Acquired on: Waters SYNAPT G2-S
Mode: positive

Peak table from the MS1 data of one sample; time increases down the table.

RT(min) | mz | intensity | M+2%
2.75 | 203.107 | 7.4e2 | -
2.75 | 414.269 | 7.2e2 | -
2.89 | 219.102 | 2.3e3 | -
2.89 | 231.064 | 1.5e3 | -
2.89 | 116.071 | 4.3e2 | -
2.95 | 113.987 | 2.5e3 | -
2.95 | 405.114 | 2.4e3 | -
2.95 | 111.081 | 2.4e3 | -
2.95 | 307.152 | 2.2e3 | -
2.95 | 388.232 | 1.7e3 | -
2.95 | 419.129 | 1.5e3 | -
2.95 | 251.164 | 9.2e2 | -
2.95 | 187.075 | 8.3e2 | -
2.95 | 169.123 | 8.1e2 | -
2.95 | 187.113 | 7.7e2 | -
2.95 | 353.122 | 7.6e2 | -
2.95 | 219.175 | 7.6e2 | -
2.95 | 424.166 | 7.5e2 | -
3.01 | 123.081 | 2.4e3 | -
3.01 | 159.117 | 2.0e3 | -
3.01 | 325.162 | 1.6e3 | -
3.01 | 396.168 | 1.6e3 | -
3.01 | 287.125 | 1.6e3 | -
3.01 | 183.066 | 9.2e2 | -
3.01 | 123.117 | 7.0e2 | -
3.09 | 407.132 | 2.2e3 | -
3.09 | 447.124 | 1.4e3 | -
3.09 | 467.152 | 9.8e2 | -
3.09 | 189.053 | 9.7e2 | -
3.09 | 302.100 | 9.6e2 | -
3.09 | 229.084 | 8.7e2 | -
3.09 | 185.131 | 5.5e2 | -
3.15 | 469.170 | 2.3e3 | -
3.15 | 269.150 | 1.2e3 | -
3.15 | 173.096 | 1.1e3 | -
3.15 | 159.081 | 7.1e2 | -
3.15 | 203.143 | 4.7e2 | -
3.23 | 243.063 | 1.8e3 | -
3.23 | 337.163 | 1.3e3 | -
3.23 | 454.213 | 8.2e2 | -
3.29 | 368.139 | 1.2e3 | -
3.29 | 409.146 | 1.1e3 | -
3.29 | 293.103 | 1.1e3 | -
3.29 | 293.173 | 9.9e2 | -
3.29 | 277.142 | 8.6e2 | -
3.29 | 209.940 | 4.8e2 | -
3.37 | 449.177 | 2.5e3 | -
3.37 | 175.149 | 2.4e3 | -
3.37 | 259.096 | 1.5e3 | -
3.37 | 279.121 | 1.1e3 | -
3.37 | 209.928 | 5.3e2 | -
3.37 | 117.960 | 4.8e2 | -
3.43 | 161.060 | 2.1e3 | -
3.43 | 269.136 | 2.0e3 | -
3.43 | 267.156 | 1.4e3 | -
3.43 | 295.188 | 1.2e3 | -
3.43 | 170.997 | 8.8e2 | -
3.43 | 232.097 | 5.6e2 | -
3.43 | 195.138 | 5.4e2 | -
3.49 | 343.026 | 2.5e3 | -
3.49 | 141.070 | 2.5e3 | -
3.49 | 225.043 | 2.0e3 | -
3.49 | 145.065 | 2.0e3 | -
3.49 | 313.109 | 1.8e3 | -
3.49 | 207.031 | 1.7e3 | -
3.49 | 144.058 | 1.6e3 | -
3.49 | 110.976 | 9.5e2 | -
3.49 | 196.976 | 5.6e2 | -
3.57 | 250.113 | 7.3e2 | -
3.57 | 395.204 | 3.3e2 | -
3.63 | 153.128 | 2.1e3 | -
3.63 | 401.140 | 1.9e3 | -
3.63 | 271.152 | 1.8e3 | -
3.63 | 261.110 | 1.7e3 | -
3.63 | 151.112 | 1.6e3 | -
3.63 | 465.137 | 9.4e2 | -
3.63 | 271.096 | 5.9e2 | -
3.76 | 263.089 | 2.5e3 | -
3.76 | 137.060 | 1.9e3 | -
3.76 | 305.135 | 1.6e3 | -
3.76 | 167.107 | 1.6e3 | -
3.76 | 159.029 | 1.6e3 | -
3.76 | 152.987 | 1.0e3 | -
3.84 | 397.146 | 1.7e3 | -
3.84 | 497.126 | 1.1e3 | -
3.90 | 245.117 | 1.5e3 | -
3.90 | 277.142 | 8.6e2 | -
3.90 | 523.251 | 8.2e2 | -
3.96 | 105.034 | 2.3e3 | -
3.96 | 221.962 | 2.3e3 | -
3.96 | 405.114 | 2.2e3 | -
3.96 | 149.977 | 2.1e3 | -
3.96 | 201.956 | 1.9e3 | -
3.96 | 177.972 | 1.8e3 | -
3.96 | 235.093 | 1.4e3 | -
3.96 | 136.932 | 1.1e3 | -
4.04 | 471.183 | 2.7e3 | -
4.04 | 289.106 | 9.8e2 | -
4.04 | 463.159 | 9.7e2 | -
4.04 | 179.066 | 8.1e2 | -
